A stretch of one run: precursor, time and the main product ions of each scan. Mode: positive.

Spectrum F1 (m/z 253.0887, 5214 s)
peak_mz | Intensity %
----- | -----
95.086 | 3.7
100.112 | 6.2
108.927 | 71.3
109.101 | 3.9
113.060 | 2.2
116.968 | 7.5
121.101 | 2.6
123.080 | 2.5
123.117 | 3.3
126.937 | 13.2
132.963 | 20.8
149.133 | 3.1
150.973 | 5.2
168.984 | 100.0
177.128 | 2.7
179.068 | 4.7
195.036 | 7.3
195.100 | 3.8
211.031 | 19.1
211.154 | 2.2
217.159 | 3.3
235.130 | 2.6
235.166 | 3.7
235.202 | 2.4

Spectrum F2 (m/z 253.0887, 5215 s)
peak_mz | Intensity %
----- | -----
123.134 | 5.4
165.137 | 2.6
168.994 | 7.9
175.136 | 3.3
177.018 | 2.2
179.040 | 3.4
193.032 | 16.9
195.114 | 18.0
197.168 | 4.0
207.266 | 7.0
210.211 | 4.0
210.975 | 100.0
217.143 | 12.5
225.160 | 3.8
235.182 | 58.8

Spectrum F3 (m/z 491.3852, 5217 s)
peak_mz | Intensity %
----- | -----
123.047 | 4.5
255.187 | 4.6
309.153 | 3.2
329.187 | 7.6
333.298 | 5.0
337.321 | 5.2
343.224 | 3.6
345.240 | 3.1
361.200 | 6.6
363.279 | 4.7
375.363 | 2.8
377.331 | 3.7
379.247 | 6.3
389.423 | 3.4
391.365 | 9.8
392.336 | 7.5
403.312 | 16.9
415.376 | 4.5
417.294 | 13.6
429.407 | 5.9
431.337 | 37.0
432.480 | 3.5
433.332 | 12.8
435.274 | 9.0
436.363 | 3.0
443.376 | 2.9
445.399 | 8.9
446.356 | 5.0
447.395 | 4.7
449.381 | 4.9
450.131 | 7.5
455.553 | 9.6
473.368 | 100.0
474.449 | 19.2
475.250 | 3.6
482.739 | 10.5

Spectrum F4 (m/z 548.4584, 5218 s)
peak_mz | Intensity %
----- | -----
209.065 | 3.9
255.166 | 4.0
259.069 | 3.9
305.120 | 6.1
306.190 | 8.6
342.287 | 4.7
371.114 | 4.0
390.273 | 5.2
391.323 | 4.2
403.232 | 5.7
409.175 | 4.9
416.397 | 4.4
418.297 | 8.4
434.415 | 4.6
448.479 | 8.7
449.403 | 14.3
460.494 | 6.4
461.339 | 5.1
463.153 | 9.6
472.851 | 3.8
474.505 | 6.6
475.413 | 18.9
487.388 | 5.8
488.350 | 18.3
489.535 | 11.5
490.400 | 9.6
491.147 | 13.7
493.332 | 7.2
503.414 | 7.8
504.384 | 4.7
505.656 | 6.6
513.427 | 6.2
514.472 | 6.0
530.494 | 100.0
531.512 | 41.2
539.967 | 10.2

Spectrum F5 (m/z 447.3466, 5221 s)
peak_mz | Intensity %
----- | -----
85.108 | 17.2
99.075 | 15.2
141.059 | 68.4
149.002 | 7.0
287.936 | 2.9
289.066 | 100.0
307.113 | 29.5
431.028 | 2.9

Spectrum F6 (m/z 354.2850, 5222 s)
peak_mz | Intensity %
----- | -----
103.055 | 100.0
175.063 | 71.4
336.417 | 6.7
337.219 | 32.0

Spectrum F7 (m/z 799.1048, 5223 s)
peak_mz | Intensity %
----- | -----
184.042 | 9.8
251.166 | 8.9
269.233 | 8.0
279.136 | 6.9
295.189 | 8.3
367.272 | 9.7
429.271 | 8.5
517.467 | 7.2
524.684 | 11.3
525.602 | 10.5
547.424 | 11.2
604.863 | 7.0
653.576 | 6.9
657.660 | 16.9
658.873 | 7.2
667.565 | 7.2
669.434 | 11.1
684.623 | 7.2
699.870 | 7.0
710.544 | 17.9
711.775 | 21.7
713.468 | 15.2
725.697 | 9.2
737.761 | 19.9
738.701 | 17.4
739.647 | 100.0
740.919 | 27.7
741.740 | 37.1
742.683 | 9.7
752.834 | 8.7
755.639 | 21.8
756.609 | 11.3
763.754 | 13.0
780.800 | 62.0
781.759 | 96.0
782.893 | 12.4

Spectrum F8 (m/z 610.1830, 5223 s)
peak_mz | Intensity %
----- | -----
100.112 | 3.3
123.042 | 2.4
147.066 | 2.5
149.045 | 45.5
167.056 | 10.0
221.084 | 49.7
225.043 | 6.8
239.095 | 26.6
255.232 | 3.0
266.999 | 13.4
268.978 | 4.9
281.051 | 30.1
283.263 | 20.0
285.010 | 100.0
299.062 | 42.4
311.294 | 4.3
326.966 | 3.4
339.039 | 2.3
344.977 | 16.7
355.070 | 71.0
359.027 | 2.5
400.985 | 24.6
415.034 | 6.5
418.996 | 13.6

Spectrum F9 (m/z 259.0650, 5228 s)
peak_mz | Intensity %
----- | -----
76.075 | 2.2
101.116 | 3.2
109.093 | 5.0
131.078 | 2.1
147.034 | 5.3
153.145 | 2.1
155.101 | 4.0
156.924 | 26.6
167.142 | 2.8
168.091 | 6.6
175.151 | 2.1
181.098 | 2.5
182.109 | 2.3
184.090 | 5.0
185.182 | 4.8
186.203 | 6.7
188.195 | 2.4
191.199 | 3.4
199.126 | 28.4
201.136 | 13.7
203.134 | 14.8
205.087 | 4.4
212.267 | 7.7
213.225 | 23.4
216.932 | 75.9
218.071 | 3.6
223.066 | 2.2
224.163 | 4.8
227.108 | 9.5
231.281 | 10.8
232.066 | 2.0
240.264 | 9.5
241.193 | 100.0
242.234 | 36.5

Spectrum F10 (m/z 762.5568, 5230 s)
peak_mz | Intensity %
----- | -----
100.112 | 100.0
184.073 | 75.0
185.077 | 3.1
495.266 | 9.1
551.328 | 13.0
607.391 | 10.3
663.452 | 2.1

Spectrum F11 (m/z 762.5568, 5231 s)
peak_mz | Intensity %
----- | -----
184.039 | 16.8
507.236 | 2.9
577.535 | 2.4
607.463 | 9.6
663.520 | 100.0
664.502 | 2.5
702.737 | 2.4
704.436 | 2.3
744.746 | 11.6
745.860 | 3.4

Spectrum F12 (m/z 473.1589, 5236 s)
peak_mz | Intensity %
----- | -----
94.939 | 2.2
100.113 | 2.6
103.076 | 12.8
106.954 | 2.6
116.968 | 18.2
123.042 | 5.5
137.057 | 3.1
181.084 | 7.3
183.062 | 2.2
193.083 | 2.2
195.036 | 100.0
195.099 | 2.7
197.078 | 4.1
209.078 | 6.2
211.095 | 3.5
237.083 | 43.8
253.116 | 2.0
255.119 | 7.4
267.120 | 9.8
269.136 | 3.0
277.763 | 2.1
281.137 | 5.4
296.942 | 7.9
303.928 | 2.8
325.163 | 5.4
341.160 | 5.5
361.158 | 9.5
394.755 | 2.2
399.198 | 2.3
417.218 | 14.0
449.091 | 2.4

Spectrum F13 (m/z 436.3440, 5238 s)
peak_mz | Intensity %
----- | -----
100.095 | 37.6
321.967 | 2.8
322.997 | 6.5
323.924 | 3.4
325.023 | 4.8
348.429 | 2.7
351.149 | 3.1
376.359 | 7.3
377.236 | 2.2
378.315 | 3.2
379.232 | 2.9
390.233 | 2.4
391.274 | 100.0
392.057 | 5.4
400.466 | 3.2
401.228 | 3.2
417.473 | 3.2
418.338 | 29.0
419.327 | 8.8

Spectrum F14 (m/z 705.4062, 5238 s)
peak_mz | Intensity %
----- | -----
123.042 | 15.5
137.057 | 12.7
139.857 | 6.4
149.009 | 5.4
181.084 | 16.0
184.073 | 49.4
195.099 | 9.3
225.136 | 5.3
259.065 | 100.0
267.123 | 7.7
300.711 | 5.4
327.078 | 17.7
403.344 | 5.8
448.064 | 6.3
453.219 | 8.8
469.327 | 17.4
629.426 | 6.6
680.602 | 6.8

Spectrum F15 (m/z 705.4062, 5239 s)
peak_mz | Intensity %
----- | -----
183.989 | 4.1
194.934 | 2.0
259.007 | 63.5
469.328 | 100.0
470.246 | 2.5
501.497 | 3.2
519.395 | 2.0
531.469 | 2.1
545.406 | 2.0
559.497 | 3.7
573.407 | 2.3
575.427 | 3.0
579.458 | 10.1
617.576 | 5.1
631.508 | 3.1
645.587 | 12.6
646.714 | 2.5
647.509 | 4.8
669.282 | 3.2
686.816 | 4.5
687.616 | 22.7
688.504 | 3.8

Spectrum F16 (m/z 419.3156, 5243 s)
peak_mz | Intensity %
----- | -----
71.091 | 8.1
113.140 | 2.9
127.031 | 59.9
141.069 | 5.8
149.033 | 9.6
194.998 | 2.2
210.983 | 2.5
260.976 | 7.6
271.071 | 2.4
275.033 | 100.0
289.095 | 6.1
293.067 | 32.1
331.181 | 3.6
345.245 | 2.9
359.210 | 9.9
360.973 | 3.4
363.239 | 4.6
373.303 | 3.3
377.146 | 4.9
401.271 | 21.6

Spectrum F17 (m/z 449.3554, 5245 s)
peak_mz | Intensity %
----- | -----
85.097 | 16.3
99.112 | 17.3
141.071 | 57.7
142.091 | 53.8
143.073 | 18.9
150.092 | 4.1
151.095 | 3.1
221.185 | 3.2
277.270 | 4.8
289.066 | 32.6
290.176 | 100.0
291.173 | 89.1
305.331 | 3.2
307.186 | 5.9
308.225 | 23.2
309.232 | 40.8
319.283 | 3.7
333.337 | 3.4
335.301 | 3.2
347.330 | 3.1
349.309 | 3.9
361.330 | 7.9
373.410 | 3.4
375.317 | 5.2
389.245 | 26.2
390.020 | 3.8
391.374 | 14.0
393.330 | 3.1
403.358 | 5.7
407.176 | 2.9
413.357 | 7.3
421.472 | 2.9
430.475 | 3.4
431.413 | 78.2
432.382 | 7.5
433.250 | 8.3

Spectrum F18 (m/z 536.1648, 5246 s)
peak_mz | Intensity %
----- | -----
100.112 | 3.8
147.066 | 2.9
149.045 | 56.8
167.056 | 13.8
221.084 | 10.9
223.063 | 9.2
225.043 | 4.3
239.095 | 6.6
281.051 | 71.6
299.062 | 100.0
302.908 | 2.9
320.920 | 5.2
322.916 | 2.8
326.966 | 6.5
341.018 | 10.1
344.977 | 24.8
355.071 | 2.5
358.844 | 6.4
359.029 | 14.3
415.037 | 41.4
417.858 | 21.3
451.863 | 3.0
476.871 | 16.6

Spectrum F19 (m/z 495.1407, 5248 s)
peak_mz | Intensity %
----- | -----
259.040 | 100.0
435.251 | 3.8
439.228 | 25.6
450.429 | 2.4
476.574 | 3.1
477.455 | 8.5

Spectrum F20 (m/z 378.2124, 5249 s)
peak_mz | Intensity %
----- | -----
97.129 | 12.0
99.086 | 12.5
109.136 | 11.9
111.100 | 10.5
113.048 | 11.9
115.120 | 15.1
123.113 | 12.3
142.132 | 7.1
151.006 | 9.4
169.063 | 5.6
173.115 | 6.0
181.204 | 5.9
196.013 | 6.3
205.153 | 5.9
220.217 | 6.1
248.100 | 20.3
268.769 | 5.7
279.254 | 5.7
289.200 | 8.0
290.206 | 7.1
292.866 | 10.1
315.136 | 16.2
317.221 | 8.6
318.104 | 23.6
319.142 | 22.7
320.228 | 14.4
321.288 | 9.7
332.313 | 5.4
333.154 | 15.5
334.170 | 5.9
336.334 | 6.1
337.081 | 7.5
343.246 | 9.2
359.390 | 19.5
360.233 | 100.0
361.153 | 77.6

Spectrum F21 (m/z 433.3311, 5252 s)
peak_mz | Intensity %
----- | -----
98.984 | 100.0
149.023 | 36.8
208.953 | 9.9
210.950 | 15.8
239.000 | 3.9

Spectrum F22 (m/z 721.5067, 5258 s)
peak_mz | Intensity %
----- | -----
184.010 | 13.1
335.290 | 9.5
385.306 | 7.7
433.288 | 10.6
459.436 | 9.6
465.353 | 10.1
475.404 | 13.6
485.412 | 18.8
489.505 | 10.0
491.398 | 11.2
503.401 | 8.9
513.482 | 9.8
515.308 | 9.1
517.295 | 10.2
533.478 | 12.1
535.355 | 9.5
547.493 | 10.9
559.394 | 11.1
575.517 | 12.3
578.679 | 8.6
587.484 | 8.7
589.566 | 14.5
591.353 | 30.0
607.468 | 8.2
623.492 | 14.2
633.381 | 9.9
647.532 | 24.2
656.054 | 11.2
661.489 | 69.1
662.471 | 7.7
663.532 | 30.9
675.567 | 8.4
676.758 | 9.6
685.486 | 11.2
703.477 | 100.0
704.382 | 15.6

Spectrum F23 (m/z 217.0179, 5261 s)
peak_mz | Intensity %
----- | -----
81.106 | 3.0
83.066 | 8.9
97.130 | 8.1
99.090 | 4.8
111.147 | 7.6
115.108 | 11.8
119.131 | 2.4
123.066 | 2.3
129.107 | 4.8
135.036 | 6.7
145.089 | 3.4
147.125 | 8.6
155.117 | 38.1
155.961 | 11.5
157.059 | 98.6
157.970 | 31.5
159.099 | 23.4
161.132 | 8.9
169.961 | 2.2
171.138 | 9.5
172.986 | 68.3
174.856 | 45.2
175.966 | 62.5
180.937 | 2.2
183.087 | 5.1
185.209 | 7.1
189.130 | 17.0
198.100 | 4.3
199.021 | 100.0
199.943 | 16.5
202.001 | 4.1
203.051 | 2.9

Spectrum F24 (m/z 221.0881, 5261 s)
peak_mz | Intensity %
----- | -----
90.953 | 0.7
102.953 | 1.3
104.968 | 3.1
116.968 | 2.5
118.984 | 34.3
132.999 | 2.2
136.994 | 0.8
160.927 | 1.1
161.031 | 28.6
179.041 | 8.4
221.088 | 100.0

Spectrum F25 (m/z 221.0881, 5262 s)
peak_mz | Intensity %
----- | -----
95.096 | 3.5
113.140 | 2.1
119.031 | 4.0
123.083 | 8.5
125.112 | 5.3
135.181 | 2.7
137.140 | 4.7
139.116 | 3.0
141.114 | 2.8
147.179 | 5.6
149.065 | 2.2
151.142 | 11.6
161.087 | 33.2
164.191 | 4.9
165.133 | 13.3
175.192 | 13.4
177.217 | 3.1
179.146 | 10.9
180.038 | 4.9
187.160 | 2.9
193.007 | 8.3
203.167 | 100.0
204.075 | 7.3

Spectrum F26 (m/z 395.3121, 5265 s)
peak_mz | Intensity %
----- | -----
95.113 | 5.0
109.077 | 8.0
111.090 | 4.8
123.087 | 11.9
125.086 | 5.9
137.106 | 7.2
151.146 | 10.4
165.121 | 7.0
179.216 | 6.1
191.148 | 7.5
193.207 | 5.6
223.143 | 4.4
233.280 | 5.7
235.198 | 8.7
249.137 | 4.9
251.192 | 5.6
275.308 | 4.7
277.217 | 5.7
279.169 | 6.9
281.262 | 4.7
289.344 | 4.3
293.232 | 6.2
295.307 | 5.0
307.285 | 7.9
317.309 | 4.5
321.226 | 11.4
333.302 | 8.8
335.204 | 22.2
336.223 | 5.8
337.256 | 10.0
349.251 | 7.1
351.360 | 4.5
353.379 | 8.9
359.416 | 28.6
377.268 | 100.0
378.312 | 26.5

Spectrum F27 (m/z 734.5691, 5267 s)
peak_mz | Intensity %
----- | -----
183.990 | 100.0
674.541 | 3.6
716.723 | 12.6
717.620 | 3.6

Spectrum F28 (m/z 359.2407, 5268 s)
peak_mz | Intensity %
----- | -----
97.120 | 4.8
100.133 | 5.4
123.060 | 12.3
137.061 | 12.0
151.075 | 7.1
155.007 | 4.6
163.142 | 5.0
179.149 | 5.9
191.200 | 9.4
197.124 | 13.5
203.060 | 5.4
205.196 | 6.5
211.067 | 16.8
225.213 | 6.1
237.119 | 13.4
247.092 | 5.0
255.124 | 7.4
256.204 | 4.7
267.257 | 7.2
269.191 | 9.2
271.123 | 38.9
275.128 | 7.1
285.209 | 17.9
299.070 | 50.3
300.021 | 5.0
301.141 | 25.1
303.216 | 8.7
311.289 | 9.9
313.232 | 20.0
315.276 | 6.7
317.202 | 15.1
318.298 | 8.7
323.168 | 21.4
324.157 | 9.1
341.255 | 100.0
342.299 | 49.3

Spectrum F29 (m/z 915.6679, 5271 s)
peak_mz | Intensity %
----- | -----
469.372 | 100.0
853.911 | 2.5
856.053 | 4.5
857.007 | 3.0
857.836 | 2.2
897.049 | 3.9
897.854 | 9.8

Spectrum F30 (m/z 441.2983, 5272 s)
peak_mz | Intensity %
----- | -----
123.107 | 10.2
129.011 | 12.4
181.010 | 10.4
185.053 | 9.5
193.117 | 7.3
195.072 | 8.4
197.082 | 15.1
209.000 | 8.6
211.042 | 12.9
237.117 | 11.4
251.117 | 13.7
253.206 | 12.7
255.150 | 11.1
259.094 | 9.4
267.153 | 10.0
269.117 | 31.9
283.152 | 27.4
287.176 | 7.6
295.168 | 8.4
309.213 | 25.9
311.113 | 26.5
315.149 | 14.3
323.138 | 7.0
325.129 | 10.3
327.207 | 11.0
353.190 | 16.9
367.225 | 20.7
381.198 | 47.4
382.347 | 7.7
383.182 | 19.6
385.261 | 9.5
395.258 | 11.6
396.202 | 7.4
405.270 | 10.4
423.371 | 100.0
424.335 | 23.9

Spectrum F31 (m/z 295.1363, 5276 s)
peak_mz | Intensity %
----- | -----
109.139 | 2.8
123.026 | 10.4
135.036 | 2.9
137.092 | 2.9
149.101 | 6.4
151.049 | 2.8
155.202 | 2.5
157.078 | 3.2
159.037 | 4.0
165.058 | 2.7
167.107 | 2.4
175.152 | 3.2
177.099 | 4.5
179.070 | 4.0
181.097 | 3.1
191.134 | 2.6
193.102 | 4.4
207.029 | 5.3
217.122 | 3.1
219.162 | 2.3
221.023 | 6.5
223.110 | 2.7
235.066 | 12.6
236.995 | 100.0
238.083 | 3.3
239.144 | 2.5
249.172 | 9.5
251.076 | 2.4
252.122 | 4.6
253.112 | 5.7
259.198 | 10.2
263.133 | 3.6
267.213 | 3.8
276.203 | 4.2
277.167 | 83.8
278.183 | 6.3

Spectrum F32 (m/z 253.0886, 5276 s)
peak_mz | Intensity %
----- | -----
95.086 | 3.3
100.112 | 6.2
108.927 | 68.2
109.101 | 4.3
116.968 | 7.5
121.101 | 2.2
123.081 | 3.2
126.937 | 13.5
132.963 | 21.5
137.096 | 2.0
149.133 | 3.1
150.974 | 5.1
168.984 | 100.0
175.148 | 2.1
179.068 | 5.8
193.021 | 2.2
193.125 | 2.2
193.158 | 2.1
195.036 | 5.5
195.101 | 4.6
211.031 | 18.7
211.154 | 2.4
217.159 | 2.8
235.145 | 2.1
235.166 | 2.5

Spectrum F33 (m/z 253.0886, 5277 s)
peak_mz | Intensity %
----- | -----
123.145 | 3.5
137.089 | 2.7
139.094 | 3.3
151.136 | 3.8
153.134 | 2.1
165.138 | 2.4
168.958 | 9.9
175.072 | 3.1
177.075 | 3.4
179.164 | 5.4
192.994 | 15.8
195.035 | 17.1
197.124 | 6.6
207.208 | 5.8
210.956 | 100.0
217.195 | 7.8
225.048 | 2.6
235.090 | 52.4
236.070 | 4.3

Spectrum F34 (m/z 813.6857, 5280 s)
peak_mz | Intensity %
----- | -----
183.963 | 100.0
184.834 | 3.6
511.431 | 2.2
525.523 | 2.6
533.491 | 2.8
541.275 | 2.8
557.604 | 3.0
619.021 | 4.6
625.514 | 2.6
627.664 | 4.0
628.586 | 19.8
631.034 | 2.8
673.704 | 4.1
683.479 | 3.1
685.075 | 2.5
695.984 | 2.4
697.674 | 4.4
713.706 | 2.6
725.681 | 2.7
726.680 | 2.9
728.380 | 5.7
737.632 | 3.9
740.326 | 2.2
742.462 | 3.2
751.819 | 4.2
753.696 | 9.8
754.803 | 4.9
755.668 | 6.7
756.689 | 6.2
765.862 | 3.4
769.529 | 5.1
771.748 | 3.1
778.448 | 3.2
781.487 | 4.2
795.830 | 48.0
796.806 | 5.5

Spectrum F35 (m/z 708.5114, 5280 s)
peak_mz | Intensity %
----- | -----
100.112 | 3.6
133.085 | 2.4
184.073 | 9.6
185.075 | 2.3
277.216 | 3.6
430.794 | 3.2
439.201 | 4.6
448.806 | 17.8
452.977 | 2.4
495.266 | 71.5
513.891 | 2.5
514.889 | 26.9
516.903 | 7.1
532.898 | 8.1
540.886 | 7.9
541.891 | 2.1
542.883 | 8.2
550.913 | 3.7
551.328 | 100.0
558.951 | 5.8
607.391 | 53.9
621.810 | 2.3
622.808 | 14.5
663.451 | 8.8
708.505 | 2.6

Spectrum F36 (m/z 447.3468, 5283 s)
peak_mz | Intensity %
----- | -----
85.113 | 15.6
99.103 | 14.1
141.065 | 67.0
148.966 | 4.6
289.075 | 100.0
289.770 | 2.9
307.165 | 29.3
431.183 | 2.3

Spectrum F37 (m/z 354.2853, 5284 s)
peak_mz | Intensity %
----- | -----
103.067 | 100.0
175.042 | 66.6
337.250 | 27.6

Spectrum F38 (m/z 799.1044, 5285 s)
peak_mz | Intensity %
----- | -----
183.972 | 10.4
381.189 | 8.3
411.044 | 13.8
428.175 | 8.8
429.121 | 17.2
477.440 | 8.2
479.345 | 9.3
524.547 | 13.1
525.574 | 12.2
547.340 | 13.8
585.439 | 10.1
605.153 | 8.9
638.917 | 16.3
650.757 | 10.7
651.654 | 9.1
658.679 | 8.2
667.629 | 10.2
669.532 | 20.5
673.051 | 8.8
710.714 | 11.2
711.545 | 14.0
713.463 | 10.9
724.624 | 8.0
725.562 | 10.9
738.268 | 30.1
739.621 | 100.0
740.804 | 50.1
741.668 | 18.1
753.863 | 9.2
755.620 | 30.6
762.762 | 9.0
763.878 | 9.7
770.685 | 11.2
780.800 | 86.0
781.737 | 93.9
782.777 | 17.7

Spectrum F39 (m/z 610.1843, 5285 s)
peak_mz | Intensity %
----- | -----
100.112 | 4.9
147.066 | 2.2
149.045 | 43.4
167.056 | 10.8
221.084 | 48.2
225.043 | 6.7
239.095 | 27.3
255.231 | 3.9
266.999 | 14.6
268.979 | 3.9
281.052 | 30.1
283.263 | 26.0
285.010 | 100.0
299.062 | 39.9
311.296 | 3.7
326.967 | 3.5
341.017 | 2.1
344.976 | 14.3
355.070 | 72.7
359.025 | 3.1
400.985 | 25.4
415.037 | 5.1
418.995 | 14.4

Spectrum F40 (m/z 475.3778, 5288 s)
peak_mz | Intensity %
----- | -----
99.137 | 6.6
113.113 | 7.9
123.129 | 4.8
141.124 | 15.0
148.975 | 8.5
155.201 | 8.3
169.190 | 9.0
197.162 | 4.9
211.088 | 4.6
237.172 | 11.6
238.097 | 10.4
239.171 | 12.2
255.143 | 5.4
263.208 | 4.5
271.146 | 4.6
285.120 | 5.2
289.157 | 24.4
303.230 | 18.1
307.347 | 13.3
313.276 | 13.7
317.157 | 23.4
321.274 | 5.5
329.215 | 6.5
335.295 | 6.6
345.288 | 10.0
363.154 | 15.1
387.268 | 16.7
391.101 | 4.8
401.250 | 11.4
415.209 | 16.1
417.315 | 13.8
418.383 | 5.5
419.231 | 100.0
439.386 | 9.0
457.382 | 79.5
458.365 | 12.3

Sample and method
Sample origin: Mus musculus
Mass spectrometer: LTQ Orbitrap Velos Pro
Study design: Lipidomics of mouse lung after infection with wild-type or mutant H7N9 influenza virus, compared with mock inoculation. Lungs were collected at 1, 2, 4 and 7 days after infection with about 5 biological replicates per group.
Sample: treatment: mock inoculation (PBS); material: lung; time: 7 days; method: lipidomics LC-MS/MS positive mode, LTQ Orbitrap Velos Pro
Data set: Mouse lung lipidomics response to a wild type infectious clone of H7N9 Influenza virus and mutants
Tags: omics, lipidomics, H7N9
Repository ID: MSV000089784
